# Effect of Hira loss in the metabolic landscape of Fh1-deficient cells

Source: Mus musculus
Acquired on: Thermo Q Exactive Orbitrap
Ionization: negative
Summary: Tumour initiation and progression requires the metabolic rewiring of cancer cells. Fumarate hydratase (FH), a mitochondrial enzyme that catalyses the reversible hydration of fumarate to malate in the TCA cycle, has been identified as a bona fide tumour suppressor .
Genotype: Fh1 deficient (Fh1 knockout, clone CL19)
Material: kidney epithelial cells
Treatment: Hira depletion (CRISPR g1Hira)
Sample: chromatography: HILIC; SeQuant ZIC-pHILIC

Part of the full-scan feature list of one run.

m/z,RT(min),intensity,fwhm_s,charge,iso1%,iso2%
219.165,21.07,7.9e4,34,-,-,-
78.919,21.09,4.3e5,80,-,-,-
125.900,21.09,9.8e4,11,-,-,-
154.948,21.13,5.7e5,8,-,-,-
125.900,21.17,1.1e5,6,-,-,-
254.883,21.21,3.1e5,83,-,-,-
252.885,21.21,3.0e5,81,-,-,-
313.932,21.21,1.9e5,78,-,-,-
332.860,21.21,8.3e4,35,-,-,-
235.954,21.23,4.5e5,93,-,-,-
105.936,21.23,4.1e5,38,-,-,-
154.948,21.25,5.7e5,8,-,-,-
116.929,21.29,3.5e5,31,-,-,-
93.019,21.31,7.7e4,58,-,-,-
125.900,21.33,1.3e5,13,-,-,-
154.948,21.44,5.8e5,13,-,-,-
105.936,21.44,4.4e5,13,-,-,-
146.966,21.52,2.2e5,87,-,-,-
138.020,21.58,7.6e5,75,-,-,-
154.948,21.58,5.7e5,5,-,-,-
125.900,21.58,1.6e5,30,-,-,-
220.767,21.58,9.3e4,77,-,-,-
222.765,21.60,1.9e5,115,-,-,-
171.848,21.60,1.2e5,120,-,-,-
85.029,21.62,2.9e5,20,-,-,-
219.187,21.68,8.6e4,97,-,-,-
93.035,21.72,1.0e6,8,-,-,-
154.948,21.74,5.4e5,5,-,-,-
80.965,21.74,3.0e5,202,-,-,-
224.763,21.80,1.4e5,106,-,-,-
154.948,21.84,5.7e5,22,-,-,-
219.165,21.84,8.3e4,45,-,-,-
129.092,21.86,9.3e5,118,-,-,-
125.900,21.94,1.5e5,9,-,-,-
139.007,21.96,1.0e6,14,-,-,-
80.917,22.00,2.9e5,45,-,-,-
105.936,22.04,4.3e5,105,-,-,-
219.187,22.07,9.3e4,91,-,-,-
125.900,22.09,1.7e5,20,-,-,-
154.948,22.21,4.9e5,11,-,-,-
228.932,22.21,1.2e5,155,-,-,-
219.165,22.35,8.2e4,24,-,-,-
139.007,22.45,1.0e6,81,-,-,-
219.167,22.63,7.7e4,6,-,-,-
219.165,22.65,8.3e4,59,-,-,-
80.917,22.86,2.0e5,107,-,-,-
106.041,22.88,8.5e4,6,-,-,-
125.900,22.90,1.7e5,50,-,-,-
138.020,22.94,8.2e5,85,-,-,-
154.948,23.04,4.1e5,111,-,-,-
219.187,23.06,9.0e4,30,-,-,-
404.189,23.20,1.0e5,60,-,-,-
125.900,23.24,1.2e5,6,-,-,-
138.020,23.37,8.1e5,27,-,-,-
125.900,23.39,1.8e5,20,-,-,-
219.185,23.41,7.7e4,22,-,-,-
219.165,23.57,8.3e4,32,-,-,-
219.186,23.63,8.9e4,40,-,-,-
125.900,23.69,1.4e5,6,-,-,-
103.999,23.77,4.4e5,74,-,-,-
139.007,23.81,1.0e6,8,-,-,-
125.900,23.85,1.4e5,9,-,-,-
129.092,23.87,9.4e5,126,-,-,-
87.045,23.87,9.4e5,132,-,-,-
125.900,23.93,1.5e5,12,-,-,-
106.041,23.94,7.8e4,15,-,-,-
125.900,24.10,1.5e5,26,-,-,-
87.045,24.16,9.0e5,13,-,-,-
103.999,24.18,5.0e5,25,-,-,-
219.187,24.22,9.7e4,51,-,-,-
138.020,24.26,8.1e5,38,-,-,-
219.165,24.26,9.0e4,59,-,-,-
125.900,24.61,1.3e5,21,-,-,-
